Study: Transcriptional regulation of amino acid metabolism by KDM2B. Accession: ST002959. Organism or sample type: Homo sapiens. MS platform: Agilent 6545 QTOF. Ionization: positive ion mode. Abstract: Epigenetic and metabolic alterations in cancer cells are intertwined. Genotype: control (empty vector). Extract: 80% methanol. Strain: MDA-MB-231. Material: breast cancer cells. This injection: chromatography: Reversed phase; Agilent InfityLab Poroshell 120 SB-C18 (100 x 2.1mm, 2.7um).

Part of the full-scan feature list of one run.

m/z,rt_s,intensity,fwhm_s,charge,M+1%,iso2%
405.2620,1025,5.1e5,3,1,27,-
127.1117,1025,2.5e5,3,-,-,-
586.4514,1026,8.5e5,4,1,29,-
647.6446,1026,5.1e5,6,1,42,11
542.4253,1026,4.9e5,4,1,35,-
267.2671,1026,4.8e5,166,-,-,-
368.3149,1026,4.3e5,6,-,-,-
458.3468,1026,4.2e5,6,1,30,-
334.2943,1026,2.5e5,10,1,27,-
301.2730,1026,2.0e5,10,-,-,-
381.2958,1027,1.2e6,7,1,22,-
407.2784,1027,4.4e5,4,-,-,-
459.2393,1027,2.5e5,7,1,28,-
424.3047,1027,2.0e5,4,-,-,-
630.4776,1027,6.0e5,5,1,40,9
404.3721,1028,3.8e5,7,-,-,-
402.3371,1028,2.4e5,5,-,-,-
315.2517,1028,2.4e5,6,-,-,-
341.3043,1029,1.0e6,8,1,22,-
502.3719,1029,4.0e5,4,1,30,-
674.5033,1029,3.6e5,4,1,42,-
130.1587,1029,5.0e5,301,-,-,-
358.3304,1029,2.1e5,10,-,-,-
718.5282,1029,1.7e5,4,-,-,-
326.3044,1030,5.2e5,7,-,-,-
590.4250,1030,4.1e5,6,1,40,-
546.3993,1030,3.8e5,6,1,55,-
295.2737,1030,3.6e5,14,-,-,-
634.4522,1030,3.1e5,7,1,38,-
502.3158,1031,5.3e5,3,-,-,-
281.2465,1031,4.3e5,8,1,23,-
172.9875,1031,1.7e5,144,-,-,-
303.2517,1031,7.2e5,4,-,-,-
320.2787,1031,6.4e5,5,-,-,-
325.2339,1031,1.6e5,5,-,-,-
407.2676,1033,1.2e6,4,1,27,-
362.2100,1033,8.8e5,4,-,-,-
435.2997,1033,3.0e5,4,1,42,-
232.0748,1033,2.9e5,4,1,15,-
678.4783,1033,2.8e5,6,1,31,-
384.1919,1033,1.8e5,4,-,-,-
330.2992,1033,1.7e5,6,-,-,-
402.3561,1033,1.7e5,14,-,-,-
722.5045,1034,1.7e5,7,1,52,-
292.2837,1034,1.6e5,6,-,-,-
372.2400,1034,1.9e5,6,-,-,-
532.4389,1036,5.4e5,37,-,-,-
426.3920,1036,1.6e5,8,-,-,-
399.3570,1036,9.0e5,4,1,28,-
422.2883,1036,6.9e5,4,1,34,-
127.1115,1037,4.0e5,4,-,-,-
367.1313,1037,3.7e5,4,1,29,-
381.3822,1037,2.8e5,6,1,29,-
336.3094,1037,1.9e5,9,-,-,-
281.2465,1038,7.3e5,6,1,20,-
300.2600,1038,2.5e5,4,-,-,-
380.3354,1039,2.8e5,6,-,-,-
496.3393,1039,2.4e5,5,1,29,-
116.1433,1040,9.0e5,73,-,-,-
533.4419,1040,1.8e5,36,-,-,-
468.3879,1041,5.2e5,8,1,28,-
424.3620,1041,4.6e5,9,1,31,-
645.4961,1041,7.2e5,8,1,23,-
284.2655,1041,1.9e5,3,-,-,-
290.2683,1042,5.3e5,4,-,-,-
272.2578,1042,4.1e5,6,-,-,-
295.2238,1042,2.9e5,3,-,-,-
688.5203,1043,1.3e6,8,1,40,11
708.5960,1043,2.3e5,20,1,56,-
397.3027,1043,1.9e5,6,2,42,-
398.3616,1043,1.8e5,8,-,-,-
436.3421,1043,1.6e6,7,1,36,-
556.4415,1043,1.1e6,8,1,34,-
330.2090,1043,7.8e5,20,-,-,-
512.4144,1043,7.1e5,8,1,28,-
732.5449,1043,6.4e5,8,1,44,-
181.0489,1043,5.9e5,8,-,-,-
336.3254,1043,4.3e5,4,1,26,-
776.5721,1043,3.0e5,7,1,43,-
413.2650,1043,2.6e5,6,-,-,-
389.2674,1043,2.4e5,4,-,-,-
381.3364,1043,1.8e5,8,-,-,-
346.2938,1043,1.7e5,5,-,-,-
450.3568,1043,1.6e5,7,-,-,-
255.2309,1044,9.7e5,6,1,19,-
292.2839,1044,6.5e5,4,1,12,-
275.2576,1044,5.6e5,4,1,17,-
454.4603,1044,1.8e5,9,1,35,-
304.2471,1045,1.6e5,21,-,-,-
335.1642,1046,2.5e5,22,-,-,-
319.2836,1046,2.2e5,4,-,-,-
127.0725,1046,1.7e5,75,-,-,-
316.2841,1047,1.5e6,5,1,20,-
269.2463,1047,7.1e5,5,1,18,-
422.2884,1047,7.0e5,4,1,29,-
344.3145,1047,5.0e5,5,-,-,-
405.2627,1047,3.4e5,4,1,21,-
263.2362,1047,3.2e5,4,-,-,-
321.2388,1047,2.7e5,4,-,-,-
287.2572,1047,1.7e5,4,-,-,-
534.4356,1048,4.0e5,20,1,40,-
416.2668,1048,1.8e5,7,-,-,-
417.3343,1048,1.6e5,11,-,-,-
380.3359,1048,4.3e5,5,-,-,-
283.2624,1049,1.5e6,5,1,18,-
302.2683,1049,2.9e5,4,-,-,-
286.2733,1049,2.5e5,4,-,-,-
336.3253,1050,1.2e6,5,1,25,-
348.2731,1050,2.8e5,4,-,-,-
468.3879,1050,4.6e5,3,-,-,-
414.2987,1051,6.9e5,4,1,26,-
389.2674,1051,5.3e5,4,1,27,-
512.4143,1051,4.5e5,5,1,24,-
424.3039,1051,4.2e5,3,-,-,-
103.1312,1052,1.5e6,250,-,-,-
340.3196,1052,4.8e5,3,-,-,-
594.6005,1052,3.7e5,59,-,-,-
554.1750,1052,3.2e5,5,1,49,30
452.3359,1052,2.0e5,4,-,-,-
414.4107,1052,1.9e5,27,1,33,-
496.3392,1052,5.1e5,5,1,27,-
522.4356,1052,2.0e5,39,-,-,-
343.2622,1053,9.1e5,5,-,-,-
368.4238,1053,7.8e5,5,1,26,-
280.2625,1053,4.6e5,4,-,-,-
416.3721,1053,2.3e5,9,-,-,-
371.3148,1054,8.2e5,7,1,21,-
388.3404,1054,5.2e5,7,1,21,-
386.3613,1055,8.0e5,8,-,-,-
387.3643,1055,3.9e5,18,-,-,-
397.3773,1055,1.7e5,6,-,-,-
352.3196,1055,1.3e6,7,1,24,-
440.2672,1055,2.7e5,7,-,-,-
315.2517,1056,3.1e5,4,-,-,-
442.4430,1057,8.9e5,51,-,-,-
548.4517,1057,1.9e5,19,-,-,-
131.9749,1057,1.7e5,5,-,-,-
334.2943,1057,3.5e5,4,-,-,-
317.2680,1057,3.3e5,3,-,-,-
314.2679,1059,4.0e5,4,-,-,-
344.3152,1059,3.4e5,6,-,-,-
301.2731,1059,1.6e5,4,-,-,-
316.2841,1059,9.0e5,6,-,-,-
313.2727,1059,8.6e5,4,-,-,-
272.2579,1059,6.2e5,5,1,19,-
255.2309,1059,5.0e5,5,-,-,-
321.2389,1059,2.3e5,4,-,-,-
377.2281,1059,1.8e5,3,-,-,-
253.2518,1059,1.7e5,5,-,-,-
298.2730,1059,1.6e5,4,-,-,-
571.5284,1060,3.5e5,22,1,50,-
348.2732,1060,1.7e5,4,-,-,-
492.4036,1061,1.0e6,44,-,-,-
251.0458,1061,7.9e5,8,1,13,-
441.2963,1061,3.7e5,48,1,32,-
327.3001,1061,2.5e5,4,-,-,-
395.3551,1061,1.8e5,11,-,-,-
466.3783,1061,1.6e5,21,-,-,-
391.2016,1062,1.2e6,9,1,24,-
436.2602,1062,4.6e5,9,1,25,-
586.3975,1062,3.2e5,79,-,-,-
408.2288,1062,2.8e5,10,-,-,-
385.3488,1062,2.0e5,77,-,-,-
384.3465,1063,3.2e5,4,-,-,-
493.4078,1063,3.2e5,46,-,-,-
91.0392,1063,2.7e5,12,-,-,-
274.2729,1063,2.7e5,151,-,-,-
438.3784,1064,1.0e6,11,-,-,-
300.2885,1064,4.8e5,6,1,18,-
242.2106,1064,3.9e5,66,-,-,-
750.5557,1064,3.9e5,19,1,50,17
122.9746,1064,3.5e5,12,-,-,-
417.2984,1064,2.1e5,22,-,-,-
593.5977,1064,8.2e5,67,-,-,-
350.3257,1064,4.8e5,11,1,20,-
508.4199,1064,3.4e5,100,-,-,-
553.4284,1064,2.7e5,10,-,-,-
131.9610,1064,2.0e5,11,-,-,-
114.0912,1064,1.9e5,31,-,-,-
736.5428,1065,1.1e6,21,1,56,18
597.4559,1065,2.7e5,9,1,41,-
641.4826,1065,1.7e5,9,-,-,-
684.2014,1065,1.5e5,15,1,64,46
702.5333,1066,1.2e6,8,1,35,11
394.3522,1066,7.3e5,11,-,-,-
764.5719,1066,5.6e5,18,1,61,20
746.5600,1066,5.1e5,10,1,39,-
685.4335,1066,2.0e5,20,1,54,-
360.3609,1066,1.8e5,43,-,-,-
439.3811,1067,2.8e5,11,-,-,-
790.5880,1067,2.4e5,5,1,34,-
269.2578,1067,2.1e5,9,-,-,-
401.3803,1067,1.8e5,30,-,-,-
309.2893,1068,6.1e5,9,-,-,-
200.1638,1068,5.4e5,5,1,13,-
381.3823,1068,3.1e5,6,1,29,-
346.2936,1068,2.4e5,11,-,-,-
550.6272,1068,2.4e5,9,1,52,-
482.4041,1069,1.5e6,11,1,31,6
390.3113,1069,2.3e5,6,-,-,-
391.2832,1070,4.9e5,36,-,-,-
375.3100,1071,2.7e5,4,-,-,-
297.2780,1071,2.0e5,12,-,-,-
863.7533,1071,1.7e5,59,-,-,-
117.0909,1071,2.1e5,53,-,-,-
522.3507,1072,8.0e5,7,1,34,-
477.2911,1072,5.2e5,7,-,-,-
468.4577,1072,4.1e5,29,-,-,-
550.3810,1072,3.6e5,6,1,37,-
269.2464,1072,2.0e5,8,-,-,-
578.4124,1072,1.6e5,8,-,-,-
301.3201,1073,3.7e5,4,-,-,-
157.1330,1073,3.6e5,320,-,-,-
600.4119,1073,2.5e5,57,-,-,-
361.3118,1073,2.4e5,83,-,-,-
353.2655,1073,1.8e5,5,-,-,-
356.3509,1074,1.3e6,6,1,26,-
330.2988,1074,2.7e5,10,-,-,-
401.4086,1074,2.4e5,3,1,29,-
299.2572,1075,1.4e6,4,-,-,-
316.2841,1075,1.1e6,4,1,19,-
281.2464,1075,5.8e5,5,1,18,-
300.2885,1075,3.5e5,6,-,-,-
321.2390,1075,2.6e5,5,-,-,-
228.1949,1076,1.5e6,92,-,-,-
354.3352,1076,4.7e5,6,1,28,-
370.3665,1078,4.3e5,5,-,-,-
353.3407,1078,3.6e5,5,-,-,-
582.5915,1078,1.5e6,22,1,42,9
585.5434,1078,1.3e6,49,-,-,-
706.6001,1078,5.7e5,60,-,-,-
902.8168,1078,5.0e5,67,1,76,37
470.4742,1078,4.9e5,36,1,40,-
216.1587,1078,4.6e5,5,-,-,-
509.5036,1078,4.1e5,16,1,36,-
405.2982,1078,3.8e5,28,1,30,-
123.0552,1078,3.5e5,8,-,-,-
443.4452,1078,3.1e5,53,-,-,-
545.4765,1078,3.0e5,48,-,-,-
371.3692,1078,2.7e5,32,-,-,-
445.4247,1078,2.7e5,81,-,-,-
810.7898,1078,2.6e5,46,1,69,32
673.5649,1078,2.5e5,43,-,-,-
258.2785,1078,2.5e5,108,-,-,-
200.1640,1079,1.5e6,4,1,11,-
447.3454,1079,1.3e6,14,1,27,-
331.2474,1079,1.2e6,32,-,-,-
671.5633,1079,1.0e6,55,-,-,-
403.3513,1079,4.3e5,5,1,30,-
472.4528,1079,3.9e5,74,1,34,-
928.8353,1079,3.7e5,41,1,74,39
435.3358,1079,1.8e5,33,-,-,-
215.1636,1079,1.7e5,5,-,-,-
205.1612,1079,1.6e5,67,-,-,-
506.4197,1080,4.5e5,46,-,-,-
450.3562,1081,1.9e5,45,-,-,-
730.4514,1081,1.7e5,5,1,47,-
527.4661,1081,6.0e5,29,-,-,-
386.3036,1081,3.8e5,4,-,-,-
401.3803,1081,2.5e5,27,-,-,-
400.3772,1081,2.5e5,8,-,-,-
478.3881,1082,9.4e5,39,-,-,-
520.4349,1082,2.6e5,41,1,33,-
572.5313,1082,2.3e5,32,-,-,-
80.9482,1082,1.8e5,25,-,-,-
507.4234,1082,1.7e5,23,-,-,-
376.3413,1083,6.2e5,6,1,22,-
239.2360,1083,4.0e5,6,1,15,-
324.3246,1083,2.7e5,6,-,-,-
89.1157,1084,3.8e5,261,-,-,-
536.1639,1084,3.6e5,8,1,53,32
374.3055,1084,2.8e5,5,-,-,-
431.2075,1084,2.1e5,4,-,-,-
586.5463,1085,5.6e5,53,-,-,-
528.4678,1085,2.5e5,44,1,24,-
429.4391,1085,2.2e5,55,-,-,-
522.4357,1085,2.2e5,36,-,-,-
559.4920,1086,1.6e6,49,1,41,-
282.2782,1086,1.1e6,5,-,-,-
408.3666,1086,5.2e5,13,-,-,-
441.4106,1086,4.2e5,69,-,-,-
479.3920,1086,3.2e5,40,-,-,-
509.3725,1086,3.0e5,6,1,38,-
270.2779,1086,2.0e5,6,-,-,-
131.9748,1086,1.7e5,8,-,-,-
672.5654,1087,5.7e5,52,-,-,-
571.5283,1087,5.1e5,30,-,-,-
708.5965,1087,4.7e5,22,1,58,-
504.4422,1087,3.6e5,41,1,36,-
638.6533,1087,3.1e5,36,-,-,-
452.3928,1087,9.4e5,13,-,-,-
409.3845,1087,3.2e5,104,-,-,-
862.7520,1087,2.5e5,55,-,-,-
476.4119,1088,1.1e6,60,1,34,-
86.0968,1088,6.2e5,181,-,-,-
332.3304,1088,3.6e5,14,-,-,-
628.1938,1088,3.4e5,3,1,49,33
587.5476,1088,3.2e5,28,-,-,-
734.6319,1088,2.6e5,45,-,-,-
269.2463,1088,2.1e5,6,-,-,-
286.2727,1088,1.6e5,5,-,-,-
158.1534,1089,3.7e5,59,-,-,-
123.0551,1089,3.6e5,4,-,-,-
94.0654,1089,3.0e5,350,-,-,-
556.5286,1089,1.6e5,8,1,30,-
628.4981,1090,8.4e5,8,1,41,8
444.4217,1090,8.5e5,86,-,-,-
716.5511,1090,2.4e5,6,1,32,-
354.3351,1091,3.9e5,5,-,-,-
610.6223,1092,9.8e5,29,-,-,-
639.6567,1092,1.6e5,34,-,-,-
475.2968,1092,1.1e6,13,1,31,-
492.3233,1093,6.6e5,11,1,32,-
131.9609,1093,1.7e5,9,-,-,-
367.3747,1094,4.3e5,11,1,16,-
611.6273,1094,4.1e5,27,-,-,-
707.6030,1094,3.5e5,55,-,-,-
659.4805,1094,2.4e5,6,2,52,-
637.4676,1094,2.1e5,8,2,78,-
461.3612,1094,1.8e5,23,-,-,-
318.2995,1094,3.5e5,5,-,-,-
323.2552,1094,1.8e5,4,-,-,-
83.0608,1094,1.6e5,6,-,-,-
331.2473,1095,1.1e6,15,-,-,-
412.4038,1095,6.2e5,87,-,-,-
344.2247,1095,6.2e5,17,-,-,-
548.3851,1095,3.4e5,15,-,-,-
593.4402,1095,2.8e5,8,2,57,-
549.4157,1095,2.5e5,6,2,54,-
571.4277,1095,2.5e5,8,2,60,-
615.4549,1095,2.4e5,7,2,58,-
226.9509,1095,2.2e5,18,-,-,-
131.9749,1095,1.8e5,8,-,-,-
520.3547,1096,4.7e5,15,-,-,-
349.2582,1096,2.9e5,15,-,-,-
453.3964,1096,2.7e5,13,-,-,-
436.4327,1096,2.7e5,48,-,-,-
135.0320,1097,3.9e5,16,-,-,-
371.3147,1097,2.7e5,4,-,-,-
632.5618,1098,1.8e5,11,1,51,-
403.2494,1099,6.4e5,8,1,24,42
355.2511,1099,5.3e5,10,1,23,-
387.2774,1099,3.3e5,8,-,-,-
371.2232,1099,2.5e5,6,-,-,-
414.2503,1099,2.0e5,7,-,-,-
401.2563,1100,3.1e5,9,-,-,-
369.2304,1101,1.9e5,8,-,-,-
297.2777,1102,4.4e5,6,1,16,-
315.2888,1102,1.8e5,4,-,-,-
270.2779,1102,4.7e5,5,-,-,-
658.5237,1102,1.7e5,16,1,48,-
300.2884,1103,2.8e5,6,-,-,-
283.2624,1104,1.0e6,6,1,19,-
328.3203,1104,1.8e5,6,1,25,-
387.3644,1106,1.7e5,8,-,-,-
588.5554,1107,9.6e5,93,1,47,11
408.3669,1107,2.1e5,6,-,-,-
308.2936,1108,3.7e5,6,1,21,-
405.2983,1109,1.9e5,17,-,-,-
83.0608,1111,1.6e5,29,-,-,-
88.9913,1112,1.6e5,16,-,-,-
134.0349,1113,2.9e5,64,-,-,-
125.9859,1113,7.0e5,33,-,-,-
374.3257,1113,3.2e5,8,1,28,-
213.1841,1113,2.0e5,14,-,-,-
114.0661,1113,2.0e5,20,-,-,-
177.0063,1114,9.6e5,31,-,-,-
103.0067,1114,7.2e5,35,-,-,-
138.9828,1114,3.2e5,27,-,-,-
144.9803,1114,3.0e5,29,-,-,-
201.0059,1116,2.7e5,80,-,-,-
190.0381,1116,2.6e5,31,-,-,-
278.9690,1116,2.3e5,26,-,-,-
150.0151,1116,6.6e5,36,-,-,-
171.0090,1116,3.0e5,10,-,-,-
162.0054,1116,1.7e5,109,-,-,-
84.9601,1117,1.2e6,38,-,-,-
246.9429,1117,2.5e5,23,-,-,-
209.0326,1118,1.7e5,31,-,-,-
153.0047,1119,6.5e5,40,-,-,-
199.0104,1121,6.1e5,194,-,-,-
166.0858,1121,2.9e5,41,-,-,-
208.0109,1121,2.8e5,231,-,-,-
177.9802,1122,7.3e5,240,-,-,-
123.9825,1122,1.8e5,64,-,-,-
91.0563,1124,5.5e5,58,-,-,-
120.9792,1125,1.3e6,176,-,-,-
130.9872,1125,4.4e5,213,-,-,-
172.9783,1126,9.5e5,28,-,-,-
140.9520,1126,1.8e5,14,-,-,-
168.9799,1127,8.7e5,191,-,-,-
121.9870,1127,4.1e5,218,-,-,-
174.9752,1127,5.7e5,30,-,-,-
143.9586,1127,2.2e5,220,-,-,-
165.9875,1129,2.8e5,11,-,-,-
112.9998,1129,1.9e5,54,-,-,-
262.9155,1129,1.9e5,49,-,-,-
131.9609,1131,3.4e5,101,-,-,-
128.1066,1132,3.1e5,10,-,-,-
131.1541,1134,4.2e5,26,-,-,-
